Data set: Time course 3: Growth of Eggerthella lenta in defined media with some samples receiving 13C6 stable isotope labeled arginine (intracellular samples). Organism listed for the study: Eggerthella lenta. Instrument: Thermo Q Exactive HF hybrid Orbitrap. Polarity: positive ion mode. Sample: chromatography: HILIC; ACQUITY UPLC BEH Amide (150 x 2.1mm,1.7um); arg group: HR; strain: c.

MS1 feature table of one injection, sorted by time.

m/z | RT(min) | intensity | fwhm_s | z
343.2122 | 9.07 | 5.0e4 | 6 | -
111.5865 | 9.07 | 3.5e4 | 4 | -
75.0999 | 9.08 | 2.8e5 | 5 | -
111.0918 | 9.08 | 1.3e5 | 13 | -
107.9668 | 9.08 | 7.8e4 | 6 | -
90.0550 | 9.10 | 3.7e5 | 6 | -
60.0446 | 9.10 | 3.6e5 | 21 | -
90.9767 | 9.10 | 6.1e4 | 11 | -
180.9897 | 9.10 | 4.3e4 | 55 | -
214.1224 | 9.11 | 9.2e4 | 15 | -
196.1522 | 9.11 | 6.7e4 | 18 | -
304.8941 | 9.11 | 6.4e4 | 7 | -
314.8503 | 9.11 | 3.6e4 | 8 | -
88.0758 | 9.12 | 1.7e5 | 8 | -
164.9301 | 9.12 | 8.2e4 | 10 | -
64.0159 | 9.12 | 7.6e4 | 24 | -
159.0266 | 9.12 | 5.4e4 | 8 | -
106.0499 | 9.12 | 5.2e4 | 10 | -
199.9753 | 9.12 | 5.1e4 | 10 | -
90.0551 | 9.13 | 4.5e5 | 8 | 1
120.1035 | 9.13 | 2.9e5 | 21 | -
352.0635 | 9.13 | 2.3e5 | 4 | -
136.0619 | 9.13 | 1.7e5 | 10 | -
374.0454 | 9.13 | 5.5e4 | 3 | -
195.1229 | 9.13 | 5.3e4 | 20 | -
220.1702 | 9.13 | 4.9e4 | 73 | -
198.1338 | 9.13 | 3.5e4 | 17 | -
196.1657 | 9.14 | 3.7e5 | 12 | -
100.1122 | 9.14 | 1.6e5 | 47 | -
134.1176 | 9.14 | 9.3e4 | 5 | -
303.8841 | 9.14 | 9.2e4 | 5 | -
214.1192 | 9.14 | 9.1e4 | 4 | -
117.1387 | 9.14 | 6.9e4 | 3 | -
158.0194 | 9.14 | 5.6e4 | 19 | -
159.1493 | 9.14 | 4.9e4 | 5 | -
145.9545 | 9.14 | 4.5e4 | 7 | -
140.9618 | 9.14 | 4.2e4 | 27 | -
74.0929 | 9.14 | 4.1e4 | 11 | -
210.1972 | 9.14 | 4.0e4 | 27 | -
209.0922 | 9.14 | 3.9e4 | 27 | -
188.1398 | 9.15 | 9.5e4 | 4 | -
198.1959 | 9.15 | 6.5e4 | 7 | -
274.2742 | 9.15 | 3.8e4 | 6 | -
141.9835 | 9.15 | 3.5e4 | 22 | -
158.0212 | 9.16 | 4.9e4 | 9 | -
119.0855 | 9.17 | 4.9e4 | 6 | -
89.1074 | 9.18 | 9.0e4 | 5 | -
117.1023 | 9.18 | 8.5e4 | 22 | -
220.8915 | 9.18 | 8.2e4 | 11 | -
96.0444 | 9.18 | 5.7e4 | 46 | -
78.0422 | 9.18 | 5.5e4 | 12 | -
196.1871 | 9.18 | 4.9e4 | 8 | -
213.9733 | 9.18 | 4.4e4 | 15 | -
127.0728 | 9.18 | 3.9e4 | 12 | -
198.1237 | 9.18 | 3.5e4 | 9 | -
142.9482 | 9.19 | 2.5e5 | 4 | -
231.1108 | 9.19 | 1.2e5 | 8 | -
193.9298 | 9.19 | 1.1e5 | 5 | -
231.1029 | 9.19 | 8.2e4 | 35 | -
196.1835 | 9.19 | 6.6e4 | 10 | -
261.9177 | 9.19 | 4.7e4 | 11 | -
236.9569 | 9.19 | 4.6e4 | 11 | -
540.3315 | 9.19 | 3.7e4 | 7 | -
196.1794 | 9.20 | 1.7e5 | 14 | -
214.0568 | 9.20 | 1.0e5 | 26 | -
262.9076 | 9.20 | 1.0e5 | 3 | -
234.9562 | 9.20 | 7.3e4 | 12 | -
313.8890 | 9.20 | 7.1e4 | 3 | -
562.8466 | 9.20 | 3.9e4 | 20 | -
214.0340 | 9.22 | 2.8e5 | 13 | -
370.8398 | 9.22 | 1.3e5 | 13 | -
159.0264 | 9.22 | 4.5e4 | 2 | -
445.8269 | 9.23 | 3.7e4 | 4 | -
105.0448 | 9.23 | 1.9e5 | 15 | -
121.9663 | 9.23 | 1.4e5 | 13 | -
179.1404 | 9.23 | 9.7e4 | 4 | -
106.0499 | 9.23 | 4.4e4 | 7 | -
103.9557 | 9.25 | 2.1e5 | 13 | -
448.8353 | 9.25 | 7.7e4 | 10 | -
338.9026 | 9.25 | 5.3e4 | 11 | -
288.1966 | 9.25 | 3.6e4 | 14 | -
214.1261 | 9.27 | 9.0e4 | 18 | -
105.9539 | 9.27 | 8.9e4 | 13 | -
214.0484 | 9.27 | 7.7e4 | 7 | -
216.0740 | 9.27 | 7.7e4 | 16 | -
123.9645 | 9.27 | 7.5e4 | 13 | -
218.9436 | 9.27 | 5.0e4 | 6 | -
215.0774 | 9.27 | 4.6e4 | 10 | -
436.8798 | 9.27 | 4.2e4 | 10 | -
159.0266 | 9.27 | 3.9e4 | 10 | -
215.1047 | 9.28 | 1.0e5 | 5 | -
120.9662 | 9.28 | 9.5e4 | 8 | -
139.0503 | 9.28 | 4.2e4 | 19 | -
416.8610 | 9.28 | 4.1e4 | 5 | -
208.1806 | 9.28 | 3.9e4 | 11 | -
227.2196 | 9.28 | 3.5e4 | 8 | -
70.0652 | 9.29 | 1.9e5 | 12 | -
196.9609 | 9.29 | 1.0e5 | 6 | -
438.8434 | 9.29 | 4.2e4 | 7 | -
90.0550 | 9.30 | 4.1e5 | 5 | -
348.8576 | 9.30 | 3.1e5 | 12 | -
446.8347 | 9.30 | 1.7e5 | 10 | -
196.1805 | 9.30 | 1.5e5 | 9 | -
240.9257 | 9.30 | 1.0e5 | 11 | -
196.1561 | 9.30 | 8.4e4 | 13 | -
78.0422 | 9.30 | 5.9e4 | 7 | -
606.3707 | 9.30 | 4.9e4 | 41 | -
419.3163 | 9.31 | 8.6e4 | 19 | -
196.2218 | 9.31 | 5.9e4 | 6 | -
159.1211 | 9.31 | 5.6e4 | 15 | -
214.1456 | 9.32 | 3.1e5 | 7 | 1
198.1961 | 9.33 | 6.2e4 | 5 | -
196.2185 | 9.33 | 5.4e4 | 8 | -
196.1870 | 9.35 | 4.8e4 | 5 | -
213.9671 | 9.36 | 3.8e4 | 5 | -
114.0915 | 9.38 | 3.5e5 | 29 | -
468.8170 | 9.38 | 8.7e4 | 11 | -
233.1220 | 9.38 | 5.3e4 | 5 | -
195.1231 | 9.38 | 5.0e4 | 15 | -
131.9619 | 9.38 | 4.1e4 | 11 | -
445.8266 | 9.38 | 4.0e4 | 3 | -
546.8131 | 9.38 | 3.9e4 | 10 | -
405.9509 | 9.38 | 3.5e4 | 3 | -
87.0918 | 9.39 | 4.4e5 | 6 | -
198.1769 | 9.39 | 2.3e5 | 16 | -
291.9069 | 9.39 | 1.6e5 | 13 | -
214.1156 | 9.39 | 1.4e5 | 5 | -
231.1109 | 9.39 | 1.3e5 | 3 | -
178.0587 | 9.39 | 9.1e4 | 4 | -
73.0761 | 9.39 | 8.2e4 | 36 | -
389.8842 | 9.39 | 7.0e4 | 11 | -
78.0422 | 9.39 | 6.2e4 | 10 | -
350.8584 | 9.39 | 5.4e4 | 4 | -
170.1290 | 9.39 | 4.9e4 | 6 | -
118.0691 | 9.39 | 4.2e4 | 18 | -
214.0706 | 9.40 | 3.7e5 | 4 | -
75.0999 | 9.40 | 2.0e5 | 5 | -
196.1187 | 9.40 | 6.8e4 | 10 | -
196.1530 | 9.40 | 6.7e4 | 9 | -
301.0984 | 9.41 | 2.0e5 | 2 | -
162.0968 | 9.41 | 6.8e4 | 2 | -
60.0446 | 9.43 | 4.5e5 | 7 | -
70.0652 | 9.43 | 2.1e5 | 8 | -
214.0671 | 9.43 | 2.0e5 | 4 | -
459.2483 | 9.43 | 1.4e5 | 3 | -
61.0593 | 9.43 | 9.9e4 | 3 | -
170.0964 | 9.43 | 8.1e4 | 20 | -
541.4027 | 9.44 | 3.0e5 | 3 | -
163.1288 | 9.44 | 2.2e5 | 4 | -
142.0039 | 9.44 | 1.9e5 | 8 | -
185.1279 | 9.44 | 1.9e5 | 5 | -
130.0975 | 9.44 | 1.8e5 | 3 | -
150.0584 | 9.44 | 1.6e5 | 113 | -
362.2682 | 9.44 | 1.5e5 | 2 | -
158.0923 | 9.44 | 1.5e5 | 5 | -
180.4526 | 9.44 | 1.5e5 | 7 | -
639.3799 | 9.44 | 1.4e5 | 4 | -
181.8295 | 9.44 | 1.4e5 | 7 | -
119.1195 | 9.44 | 1.1e5 | 3 | -
90.0895 | 9.44 | 1.0e5 | 2 | -
60.0517 | 9.44 | 1.0e5 | 4 | -
535.3829 | 9.44 | 9.3e4 | 2 | -
163.1094 | 9.44 | 8.3e4 | 5 | -
354.2475 | 9.44 | 8.2e4 | 3 | -
136.1459 | 9.44 | 7.5e4 | 7 | -
90.3179 | 9.44 | 6.8e4 | 2 | -
584.8591 | 9.44 | 5.8e4 | 7 | -
115.0948 | 9.44 | 3.6e4 | 22 | -
196.1658 | 9.45 | 3.7e5 | 6 | -
181.8253 | 9.45 | 3.0e5 | 7 | -
180.4568 | 9.45 | 2.8e5 | 7 | -
214.1123 | 9.45 | 2.2e5 | 10 | -
75.0706 | 9.45 | 1.0e5 | 2 | -
76.0307 | 9.45 | 9.3e4 | 5 | -
281.0645 | 9.45 | 7.9e4 | 5 | -
140.9970 | 9.46 | 6.0e4 | 7 | -
383.2530 | 9.46 | 7.5e4 | 4 | -
89.0895 | 9.48 | 1.5e5 | 7 | -
181.0497 | 9.48 | 9.1e4 | 4 | -
112.0869 | 9.48 | 4.6e4 | 4 | -
203.1217 | 9.49 | 3.6e5 | 9 | -
196.1785 | 9.49 | 1.6e5 | 10 | -
333.0357 | 9.49 | 6.3e4 | 4 | -
85.0761 | 9.49 | 5.7e4 | 13 | -
117.1039 | 9.50 | 1.1e5 | 3 | -
89.0597 | 9.50 | 6.9e4 | 50 | -
181.0969 | 9.51 | 2.9e5 | 5 | -
301.0985 | 9.51 | 2.0e5 | 5 | -
106.0864 | 9.51 | 1.1e5 | 11 | -
134.1305 | 9.51 | 5.7e4 | 4 | -
121.0648 | 9.51 | 5.2e4 | 7 | -
110.0714 | 9.52 | 3.5e5 | 7 | -
159.0267 | 9.52 | 6.0e4 | 12 | -
161.0265 | 9.52 | 3.5e4 | 4 | -
214.0318 | 9.53 | 3.6e5 | 21 | -
198.1769 | 9.53 | 2.2e5 | 10 | -
169.0948 | 9.53 | 2.0e5 | 3 | -
129.1023 | 9.53 | 1.7e5 | 5 | -
132.1147 | 9.53 | 8.1e4 | 6 | -
196.1201 | 9.53 | 6.5e4 | 8 | -
106.0498 | 9.53 | 5.0e4 | 10 | -
155.1179 | 9.53 | 4.0e4 | 41 | -
153.1330 | 9.53 | 4.0e4 | 2 | -
182.1234 | 9.54 | 4.5e4 | 6 | -
197.1673 | 9.55 | 8.1e4 | 7 | -
120.0953 | 9.56 | 6.7e4 | 7 | -
196.1842 | 9.56 | 6.5e4 | 3 | -
122.0813 | 9.56 | 6.2e4 | 4 | -
158.0192 | 9.56 | 6.1e4 | 14 | -
139.0503 | 9.56 | 5.8e4 | 17 | -
117.1388 | 9.56 | 4.7e4 | 9 | -
540.3316 | 9.56 | 4.1e4 | 10 | -
162.0967 | 9.56 | 3.7e4 | 5 | -
196.9436 | 9.56 | 3.4e4 | 12 | -
214.0705 | 9.57 | 3.1e5 | 7 | -
111.0918 | 9.57 | 1.8e5 | 57 | -
214.1158 | 9.57 | 1.4e5 | 10 | -
150.1127 | 9.57 | 4.6e4 | 12 | -
628.8851 | 9.57 | 4.3e4 | 4 | -
292.0108 | 9.57 | 4.3e4 | 6 | -
119.1001 | 9.58 | 1.5e5 | 4 | -
74.0601 | 9.58 | 1.2e5 | 32 | -
140.1182 | 9.58 | 7.2e4 | 5 | -
290.0103 | 9.58 | 7.2e4 | 4 | -
387.9873 | 9.58 | 5.7e4 | 5 | -
195.1228 | 9.58 | 5.1e4 | 46 | -
123.0917 | 9.58 | 4.9e4 | 4 | -
258.0728 | 9.58 | 3.8e4 | 3 | -
218.0843 | 9.58 | 3.7e4 | 43 | -
90.0551 | 9.59 | 4.1e5 | 13 | -
70.0652 | 9.59 | 2.9e5 | 13 | -
160.0960 | 9.59 | 2.7e5 | 5 | -
139.1111 | 9.59 | 1.2e5 | 4 | -
214.0602 | 9.59 | 1.1e5 | 4 | -
196.1558 | 9.59 | 8.6e4 | 6 | -
196.2209 | 9.59 | 6.5e4 | 11 | -
102.0930 | 9.59 | 5.1e4 | 4 | -
228.2319 | 9.59 | 4.2e4 | 7 | -
214.1089 | 9.60 | 4.3e5 | 13 | -
197.1679 | 9.60 | 7.9e4 | 17 | -
122.0844 | 9.60 | 5.4e4 | 4 | -
197.1336 | 9.60 | 4.4e4 | 5 | -
215.1511 | 9.60 | 4.1e4 | 5 | -
171.1128 | 9.60 | 3.5e4 | 24 | -
492.8170 | 9.62 | 5.1e4 | 14 | -
453.7860 | 9.62 | 4.5e4 | 35 | -
378.0319 | 9.62 | 3.8e4 | 4 | -
471.7964 | 9.62 | 3.6e4 | 3 | -
214.1436 | 9.63 | 1.9e5 | 3 | -
494.8122 | 9.63 | 1.9e5 | 31 | -
470.8136 | 9.63 | 6.3e4 | 13 | -
220.1703 | 9.63 | 4.9e4 | 14 | -
198.1769 | 9.64 | 2.2e5 | 5 | -
214.0567 | 9.64 | 7.1e4 | 13 | -
95.0492 | 9.66 | 3.9e5 | 44 | -
231.1108 | 9.66 | 1.2e5 | 4 | -
116.9719 | 9.66 | 1.2e5 | 9 | -
141.9836 | 9.66 | 8.1e4 | 12 | -
98.9614 | 9.66 | 7.2e4 | 9 | -
142.9914 | 9.66 | 6.7e4 | 11 | -
118.9675 | 9.66 | 4.1e4 | 4 | -
161.9698 | 9.69 | 9.3e4 | 6 | -
214.2115 | 9.69 | 4.9e4 | 13 | -
118.1227 | 9.69 | 3.5e4 | 14 | -
90.0550 | 9.70 | 4.7e5 | 20 | -
87.0917 | 9.70 | 4.0e5 | 8 | -
186.9812 | 9.70 | 3.2e5 | 10 | -
143.9592 | 9.70 | 2.7e5 | 15 | -
140.9960 | 9.70 | 1.6e5 | 21 | -
75.0999 | 9.70 | 1.6e5 | 12 | -
236.9567 | 9.70 | 1.2e5 | 15 | -
293.9077 | 9.70 | 8.9e4 | 9 | -
214.0410 | 9.70 | 5.9e4 | 11 | -
238.9521 | 9.70 | 4.5e4 | 6 | -
195.9312 | 9.70 | 4.4e4 | 13 | -
188.9793 | 9.70 | 4.2e4 | 13 | -
295.9034 | 9.70 | 4.0e4 | 14 | -
163.9651 | 9.70 | 3.7e4 | 8 | -
495.8146 | 9.70 | 3.7e4 | 17 | -
350.8580 | 9.70 | 3.7e4 | 13 | -
118.0885 | 9.70 | 3.5e4 | 10 | -
214.1479 | 9.71 | 3.5e5 | 39 | -
139.9880 | 9.71 | 2.4e5 | 15 | 1
214.0470 | 9.71 | 6.1e4 | 6 | -
288.1965 | 9.71 | 3.5e4 | 8 | -
512.8233 | 9.72 | 3.8e4 | 20 | -
95.0492 | 9.73 | 3.8e5 | 5 | -
145.9546 | 9.73 | 1.1e5 | 18 | -
215.0804 | 9.73 | 9.2e4 | 6 | -
114.9563 | 9.73 | 4.8e4 | 13 | -
159.0266 | 9.73 | 4.7e4 | 6 | -
262.9075 | 9.73 | 4.5e4 | 7 | -
185.9887 | 9.73 | 4.4e4 | 13 | -
70.0652 | 9.74 | 1.9e5 | 6 | -
214.0579 | 9.74 | 1.3e5 | 21 | -
214.1259 | 9.74 | 6.5e4 | 6 | -
272.8628 | 9.74 | 3.7e4 | 15 | -
196.1800 | 9.75 | 1.6e5 | 24 | -
61.0398 | 9.75 | 1.3e5 | 28 | -
214.9775 | 9.75 | 8.8e4 | 23 | -
198.1937 | 9.75 | 4.5e4 | 11 | -
215.1510 | 9.78 | 3.8e4 | 13 | -
231.1108 | 9.78 | 1.5e5 | 27 | -
196.1180 | 9.78 | 5.6e4 | 7 | -
606.8736 | 9.78 | 4.5e4 | 4 | -
159.0264 | 9.78 | 4.2e4 | 4 | -
139.1231 | 9.79 | 1.5e5 | 48 | -
100.1121 | 9.79 | 1.5e5 | 36 | -
185.9834 | 9.79 | 1.1e5 | 10 | -
144.9569 | 9.79 | 6.0e4 | 9 | -
196.1657 | 9.81 | 4.0e5 | 17 | 1
214.0706 | 9.81 | 3.7e5 | 5 | -
106.0497 | 9.81 | 3.9e4 | 4 | -
95.0492 | 9.83 | 4.4e5 | 8 | -
291.9068 | 9.83 | 1.3e5 | 18 | -
192.1016 | 9.83 | 4.1e4 | 39 | -
260.1511 | 9.83 | 3.9e4 | 6 | -
195.1237 | 9.83 | 3.7e4 | 5 | -
198.1769 | 9.84 | 2.7e5 | 10 | -
142.9482 | 9.84 | 1.5e5 | 16 | -
196.1553 | 9.84 | 8.6e4 | 22 | -
370.8399 | 9.84 | 7.3e4 | 10 | -
220.8916 | 9.84 | 6.7e4 | 11 | -
348.8579 | 9.84 | 6.6e4 | 18 | -
228.2327 | 9.84 | 4.9e4 | 13 | -
193.9297 | 9.85 | 1.3e5 | 18 | -
214.0603 | 9.85 | 1.2e5 | 11 | -
214.0435 | 9.85 | 7.9e4 | 5 | -
234.9561 | 9.85 | 7.5e4 | 17 | -
164.9301 | 9.85 | 4.8e4 | 4 | -
214.1188 | 9.86 | 1.2e5 | 6 | -
628.8851 | 9.86 | 4.3e4 | 5 | -
214.0671 | 9.87 | 2.8e5 | 20 | -
215.0774 | 9.87 | 5.8e4 | 24 | -
215.1051 | 9.88 | 9.6e4 | 8 | -
198.1596 | 9.88 | 3.4e4 | 4 | -
87.0917 | 9.89 | 3.6e5 | 4 | -
70.0652 | 9.89 | 2.1e5 | 13 | -
392.9273 | 9.89 | 6.4e4 | 3 | -
157.0837 | 9.89 | 5.9e4 | 6 | -
263.0133 | 9.90 | 3.3e5 | 4 | -
175.1192 | 9.90 | 2.6e5 | 3 | -
214.1507 | 9.90 | 2.2e5 | 12 | -
180.1355 | 9.90 | 8.5e4 | 3 | -
294.9507 | 9.90 | 5.7e4 | 4 | -
60.2568 | 9.90 | 3.9e4 | 3 | -
60.2577 | 9.90 | 3.8e4 | 4 | -
214.0332 | 9.92 | 3.5e5 | 12 | -
214.2046 | 9.92 | 6.8e4 | 16 | -
198.1956 | 9.92 | 5.8e4 | 10 | -
200.0743 | 9.92 | 5.3e4 | 15 | -
214.0297 | 9.94 | 2.9e5 | 15 | -
198.1769 | 9.94 | 2.4e5 | 6 | -
213.2073 | 9.94 | 1.0e5 | 10 | -
158.0212 | 9.94 | 6.1e4 | 6 | -
219.0480 | 9.94 | 6.1e4 | 58 | -
78.0422 | 9.94 | 5.5e4 | 6 | -
105.0448 | 9.95 | 2.1e5 | 52 | -
216.0807 | 9.95 | 1.2e5 | 3 | -
197.1678 | 9.95 | 9.4e4 | 15 | -
234.9477 | 9.95 | 7.8e4 | 5 | -
214.1319 | 9.95 | 6.5e4 | 6 | -
137.9834 | 9.95 | 4.1e4 | 3 | -
142.9387 | 9.95 | 1.2e5 | 5 | -
291.8979 | 9.95 | 3.9e4 | 10 | -
140.9961 | 9.97 | 1.3e5 | 113 | -
214.0499 | 9.97 | 6.7e4 | 16 | -
90.0550 | 9.99 | 4.6e5 | 4 | -
214.0706 | 10.01 | 4.1e5 | 9 | -
214.3123 | 10.01 | 3.7e4 | 5 | -
214.1120 | 10.02 | 2.0e5 | 8 | -
216.0737 | 10.02 | 8.6e4 | 28 | -
213.9744 | 10.02 | 6.9e4 | 6 | -
214.1364 | 10.02 | 5.7e4 | 4 | -
348.8579 | 10.02 | 3.5e4 | 8 | -
114.0915 | 10.03 | 3.8e5 | 65 | -
214.1262 | 10.03 | 9.9e4 | 7 | -
196.1548 | 10.03 | 9.4e4 | 31 | -
119.0856 | 10.03 | 7.4e4 | 41 | -
198.1769 | 10.04 | 2.6e5 | 10 | -
231.1058 | 10.04 | 1.0e5 | 8 | -
291.9069 | 10.04 | 9.4e4 | 25 | -
272.8629 | 10.04 | 4.0e4 | 7 | -
196.2216 | 10.05 | 6.1e4 | 13 | -
181.9881 | 10.05 | 5.2e4 | 14 | -
132.1042 | 10.05 | 5.1e4 | 4 | -
206.0668 | 10.05 | 3.9e4 | 7 | -
120.0656 | 10.06 | 1.8e5 | 54 | -
74.0601 | 10.07 | 1.8e5 | 27 | -
196.1799 | 10.07 | 1.6e5 | 12 | -
197.1676 | 10.07 | 8.4e4 | 2 | -
198.1959 | 10.07 | 6.5e4 | 8 | -
158.0348 | 10.07 | 4.8e4 | 16 | -
60.0446 | 10.08 | 4.1e5 | 4 | -
110.0088 | 10.08 | 1.5e5 | 22 | -
214.1225 | 10.08 | 1.1e5 | 12 | -
140.9618 | 10.08 | 9.1e4 | 46 | -
196.1506 | 10.08 | 5.2e4 | 5 | -
213.9677 | 10.08 | 4.6e4 | 27 | -
214.0397 | 10.11 | 7.3e4 | 16 | -
